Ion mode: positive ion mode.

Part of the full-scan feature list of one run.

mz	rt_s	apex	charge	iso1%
306.542	118	7.7e3	-	-
305.085	119	2.2e4	-	-
328.697	119	9.5e3	2	41
126.990	119	4.9e3	-	-
430.206	119	4.9e3	-	-
509.222	119	2.6e4	2	45
487.243	119	1.8e4	2	40
265.080	119	1.6e4	-	-
408.219	119	1.1e4	2	42
368.721	119	8.2e3	2	44
368.978	119	7.9e3	-	-
523.224	119	6.9e3	-	-
534.216	119	6.2e3	2	56
506.209	119	5.1e3	-	-
295.182	119	4.3e3	-	-
487.237	119	1.8e4	1	36
498.228	119	8.9e3	2	49
465.706	119	6.2e3	-	-
520.211	119	6.1e3	2	50
337.812	119	5.7e3	-	-
443.725	119	4.6e3	-	-
370.205	120	4.4e3	-	-
438.742	120	5.1e3	2	42
364.873	120	3.1e4	3	59
546.803	120	6.1e3	-	-
203.033	121	4.7e3	-	-
480.705	121	4.5e3	2	62
316.052	121	3.5e4	-	-
402.244	121	3.3e4	-	-
88.951	121	3.2e4	-	-
198.939	121	2.0e4	-	-
188.919	121	1.8e4	-	-
350.833	121	1.4e4	-	-
273.955	121	1.4e4	-	-
100.111	121	1.1e4	-	-
77.037	121	1.1e4	-	-
337.199	121	9.3e3	-	-
229.140	121	5.7e3	-	-
345.208	121	5.1e3	-	-
122.096	121	5.1e3	-	-
216.950	121	4.6e3	-	-
202.012	121	5.3e3	-	-
218.974	121	4.8e3	-	-
532.262	122	5.9e3	1	24
427.224	122	2.9e4	2	37
348.103	122	2.1e4	-	-
316.178	122	6.8e3	-	-
407.684	122	5.1e3	-	-
187.097	123	1.0e4	2	21
276.181	124	6.6e3	-	-
295.127	124	2.2e4	1	16
358.694	124	7.5e3	-	-
154.989	124	6.3e3	-	-
276.177	124	5.6e3	-	-
386.556	124	5.4e3	3	60
340.146	124	4.8e3	-	-
360.201	125	9.5e3	3	50
679.286	125	6.0e3	-	-
318.166	125	1.9e4	2	33
635.326	125	4.8e3	1	36
218.974	125	5.3e3	-	-
525.251	125	4.8e3	-	-
172.309	126	3.4e4	-	-
258.064	127	2.1e4	-	-
242.097	127	1.7e4	-	-
233.077	127	7.5e3	-	-
138.541	127	7.3e3	-	-
439.179	127	7.0e3	1	20
299.090	127	5.2e3	-	-
242.100	127	1.7e4	-	-
195.120	127	1.0e4	-	-
150.050	127	7.7e3	-	-
129.534	127	7.5e3	-	-
295.525	127	5.2e3	3	49
352.151	127	6.1e3	2	45
236.995	127	4.4e3	-	-
185.022	128	7.2e3	-	-
659.323	128	4.4e3	-	-
389.656	128	5.7e3	-	-
334.112	128	5.1e3	-	-
384.113	128	1.8e4	1	15
300.690	128	1.1e4	1	25
425.681	128	6.5e3	-	-
430.264	128	5.7e3	-	-
424.196	129	1.8e4	2	53
409.172	129	1.2e4	2	33
461.250	129	1.0e4	2	41
413.203	129	5.2e3	2	48
803.417	129	4.6e3	-	-
450.264	129	2.4e4	1	14
247.128	129	2.4e4	-	-
347.849	129	6.3e3	3	53
201.123	129	6.0e3	-	-
402.209	129	5.0e3	2	53
495.062	129	4.4e3	-	-
325.032	129	1.3e4	1	14
223.105	129	8.8e3	-	-
450.760	129	7.9e3	2	42
236.070	130	6.3e3	-	-
431.534	130	8.8e3	3	53
635.800	130	6.5e3	2	63
255.942	130	1.1e4	-	-
243.133	131	7.7e3	-	-
118.121	131	6.6e3	-	-
169.045	131	4.7e3	-	-
306.912	131	7.6e3	2	32
307.165	131	5.8e3	-	-
419.877	131	5.1e3	-	-
612.819	131	1.7e4	2	62
302.412	131	1.7e4	-	-
490.785	131	1.2e4	2	45
302.662	131	1.0e4	-	-
370.232	131	7.5e3	2	41
316.653	131	5.3e3	-	-
302.919	131	4.6e3	-	-
631.794	131	4.4e3	2	69
421.531	132	1.4e4	3	56
316.401	132	8.3e3	2	27
343.126	132	7.6e3	-	-
239.966	132	6.0e3	-	-
207.110	132	3.0e4	1	9
516.761	132	5.2e3	-	-
432.701	133	9.1e3	2	47
433.565	133	4.7e3	1	23
291.115	133	4.5e3	-	-
409.434	133	4.3e3	-	-
334.158	133	1.2e4	1	19
446.256	133	7.8e3	-	-
173.079	133	6.8e3	-	-
544.907	133	5.1e3	-	-
195.062	133	5.0e3	-	-
593.333	133	6.5e3	-	-
236.999	133	4.6e3	-	-
517.262	134	2.5e4	1	22
384.183	134	1.8e4	2	40
255.945	134	1.1e4	-	-
630.341	134	8.3e3	1	36
256.459	134	7.9e3	3	37
356.206	134	5.9e3	2	47
213.161	134	4.4e3	-	-
472.756	134	2.6e4	2	47
729.418	134	1.0e4	1	40
394.716	134	5.0e3	-	-
302.196	134	3.5e4	-	-
606.316	135	5.0e3	2	62
380.210	135	5.1e3	-	-
129.978	135	5.0e3	-	-
586.336	135	9.1e3	2	56
139.017	135	8.8e3	-	-
378.731	135	4.3e3	2	45
177.952	136	7.0e3	-	-
70.012	136	6.2e3	-	-
231.907	136	5.8e3	-	-
229.152	136	1.7e4	-	-
218.148	136	6.8e3	-	-
545.283	136	5.5e3	-	-
480.255	136	4.5e3	-	-
476.759	136	1.1e4	2	51
318.175	136	8.6e3	3	50
257.975	136	6.1e3	1	25
449.728	136	5.3e3	2	57
460.718	136	5.1e3	2	69
428.261	136	4.5e3	-	-
215.092	137	6.3e3	-	-
462.216	137	6.0e3	3	49
255.942	137	1.2e4	-	-
272.933	137	7.6e3	-	-
383.559	137	6.3e3	-	-
126.990	137	5.3e3	-	-
340.682	137	1.2e4	2	34
446.262	137	6.5e3	-	-
560.770	137	6.5e3	2	72
236.995	137	4.6e3	-	-
239.149	138	1.1e4	-	-
392.704	138	7.2e3	2	41
596.755	138	4.9e3	-	-
147.034	138	4.5e3	-	-
607.749	138	4.4e3	2	69
136.061	138	2.7e4	-	-
320.078	138	9.5e3	-	-
392.958	138	6.5e3	-	-
424.249	138	5.2e3	3	61
277.103	138	4.6e3	-	-
142.976	138	2.6e4	-	-
561.815	138	5.2e3	-	-
544.056	138	5.1e3	-	-
230.138	138	5.0e3	-	-
561.567	138	4.4e3	-	-
375.186	138	2.0e4	-	-
272.936	138	7.1e3	-	-
500.736	138	5.5e3	-	-
494.015	138	5.3e3	-	-
557.753	139	1.5e4	2	55
568.742	139	1.3e4	2	52
546.766	139	4.7e3	-	-
537.783	139	5.8e3	2	60
334.138	139	5.3e3	-	-
551.561	139	4.6e3	-	-
230.141	139	4.5e3	-	-
494.260	139	4.4e3	2	46
346.220	139	1.3e4	1	18
348.177	139	1.3e4	-	-
629.361	139	6.3e3	-	-
276.177	139	5.9e3	-	-
447.990	139	5.3e3	2	74
132.079	140	3.8e4	1	11
115.053	140	3.4e4	1	13
243.181	140	3.3e4	2	25
289.049	140	2.8e4	1	16
142.065	140	2.3e4	-	-
227.078	140	2.3e4	-	-
130.064	140	2.2e4	-	-
306.037	140	1.1e4	-	-
447.134	140	9.8e3	-	-
160.075	140	9.7e3	-	-
229.155	140	7.4e3	-	-
341.011	140	6.6e3	-	-
302.082	140	5.2e3	-	-
411.959	140	5.1e3	-	-
243.044	140	1.4e4	-	-
329.194	140	9.6e3	3	40
373.000	140	8.6e3	-	-
548.936	140	8.1e3	3	115
91.054	140	6.9e3	-	-
493.291	140	5.3e3	2	48
796.293	141	1.3e4	1	34
720.393	141	4.7e3	-	-
366.188	141	2.1e4	3	44
548.773	141	9.0e3	2	103
366.516	141	8.9e3	-	-
416.244	141	7.6e3	2	45
414.910	141	7.3e3	-	-
708.106	141	7.2e3	2	125
574.486	141	4.6e3	-	-
426.738	141	4.6e3	2	56
708.363	142	1.2e4	-	-
566.693	142	6.4e3	-	-
708.866	142	5.0e3	-	-
567.288	142	4.3e3	-	-
566.890	142	9.0e3	-	-
324.136	142	8.5e3	-	-
368.126	142	7.5e3	-	-
567.094	142	7.3e3	-	-
255.945	142	1.1e4	-	-
528.623	142	5.4e3	3	84
441.332	143	1.1e4	1	28
114.090	143	8.4e3	-	-
273.955	143	7.1e3	-	-
577.259	143	7.1e3	-	-
177.953	143	6.7e3	-	-
281.113	143	8.4e3	-	-
546.940	143	7.8e3	-	-
490.605	143	7.5e3	3	62
396.717	143	4.7e3	-	-
682.251	143	4.6e3	-	-
400.969	143	3.2e4	2	40
401.222	143	3.1e4	-	-
281.110	143	7.6e3	-	-
410.712	143	7.2e3	-	-
401.723	143	5.0e3	-	-
800.927	143	5.0e3	2	97
481.284	143	4.5e3	-	-
459.242	144	4.8e3	-	-
456.237	144	4.5e3	-	-
176.553	144	4.4e3	-	-
437.261	144	3.3e4	2	43
573.307	144	7.6e3	2	55
276.177	144	5.3e3	-	-
261.143	145	8.5e3	-	-
437.572	145	8.1e3	-	-
437.900	145	5.6e3	-	-
442.560	145	9.6e3	3	79
218.151	145	6.7e3	-	-
442.750	145	5.8e3	-	-
236.999	145	4.6e3	-	-
390.188	145	4.3e3	-	-
362.193	146	7.4e3	-	-
431.203	146	5.3e3	2	45
218.974	146	5.1e3	-	-
429.468	146	4.9e3	-	-
666.832	146	1.5e4	1	26
505.277	146	9.4e3	3	88
475.918	146	7.7e3	3	73
572.288	146	7.1e3	3	73
676.332	146	4.9e3	-	-
534.069	146	2.4e4	-	-
667.081	146	2.3e4	-	-
283.175	146	2.1e4	-	-
667.329	146	2.0e4	-	-
534.269	146	1.2e4	-	-
667.581	146	9.0e3	-	-
534.468	146	5.1e3	-	-
664.352	146	4.6e3	-	-
533.664	147	2.2e4	-	-
498.272	147	1.7e4	-	-
663.686	147	8.9e3	3	122
155.153	147	8.7e3	-	-
686.312	147	4.5e3	-	-
507.761	147	4.4e3	-	-
498.018	147	1.6e4	2	62
592.308	147	4.3e3	-	-
324.136	147	2.4e4	1	16
368.126	147	2.3e4	-	-
118.122	147	5.8e3	-	-
126.994	148	5.6e3	-	-
257.975	148	5.5e3	1	21
434.877	148	1.1e4	-	-
651.805	148	7.4e3	2	66
367.192	148	5.8e3	-	-
447.525	148	5.5e3	3	70
458.581	148	2.2e4	3	73
506.262	148	7.7e3	-	-
506.518	148	7.4e3	-	-
449.267	148	6.2e3	-	-
147.034	148	4.5e3	-	-
470.721	149	1.4e4	-	-
461.249	149	1.3e4	3	60
491.757	149	6.2e3	2	53
691.367	149	5.7e3	2	75
326.800	149	5.5e3	3	57
471.538	149	4.8e3	3	56
473.899	149	4.4e3	-	-
534.744	149	9.6e3	2	61
687.327	149	8.0e3	2	71
430.886	149	5.6e3	3	64
667.075	149	4.9e3	-	-
333.881	149	4.4e3	-	-
301.120	149	1.5e4	1	15
384.774	149	1.2e4	2	47
424.897	149	1.1e4	3	73
477.894	149	5.9e3	-	-
477.565	149	7.9e3	-	-
174.021	150	1.9e4	1	8
128.019	150	1.6e4	-	-
520.239	150	6.9e3	3	65
126.997	150	5.8e3	-	-
272.936	150	7.6e3	-	-
222.147	150	7.5e3	-	-
438.917	150	7.0e3	-	-
454.245	150	5.2e3	2	43
305.700	150	4.3e3	-	-
88.951	151	2.8e4	-	-
316.053	151	2.7e4	-	-
198.939	151	2.1e4	-	-
188.917	151	1.3e4	-	-
231.907	151	1.1e4	-	-
429.255	151	1.1e4	-	-
273.955	151	1.0e4	-	-
120.079	151	9.7e3	-	-
318.873	151	9.6e3	-	-
259.987	151	6.9e3	-	-
168.024	151	5.4e3	-	-
632.169	151	4.6e3	-	-
585.371	151	1.0e4	-	-
272.933	151	8.6e3	-	-
391.721	151	4.9e3	-	-
523.230	152	2.7e4	3	79
392.928	152	1.9e4	-	-
255.942	152	1.4e4	-	-
534.257	152	9.8e3	-	-
517.908	152	7.1e3	3	99
556.236	152	6.0e3	-	-
488.285	152	4.9e3	-	-
765.368	152	3.0e4	2	74
392.676	152	2.5e4	2	36
784.343	152	6.0e3	1	51
236.999	152	5.3e3	-	-
402.413	152	4.9e3	-	-
396.873	152	1.8e4	3	58
594.804	152	4.5e3	2	69
533.531	153	1.1e4	-	-
533.283	153	8.7e3	2	66
130.158	153	6.7e3	-	-
118.122	153	5.9e3	-	-
588.780	153	4.4e3	-	-
327.200	153	2.8e4	1	15
344.227	153	1.9e4	-	-
471.219	153	8.1e3	2	37
481.227	153	7.3e3	2	66
273.951	153	6.5e3	-	-
365.156	153	5.4e3	-	-
396.177	153	5.1e3	-	-
126.990	153	4.8e3	-	-
255.945	154	1.2e4	-	-
653.323	154	5.7e3	-	-
167.549	154	4.9e3	-	-
547.758	154	1.1e4	2	65
160.042	155	1.9e4	-	-
617.167	155	1.7e4	-	-
450.761	155	1.2e4	2	44
358.194	155	8.0e3	-	-
309.088	155	6.0e3	-	-
426.553	155	5.3e3	-	-
407.576	155	1.6e4	2	37
526.293	155	1.3e4	-	-
526.043	155	1.1e4	2	70
776.201	155	9.1e3	-	-
246.170	155	3.1e4	-	-
583.276	155	1.5e4	2	64
459.990	155	1.1e4	2	40
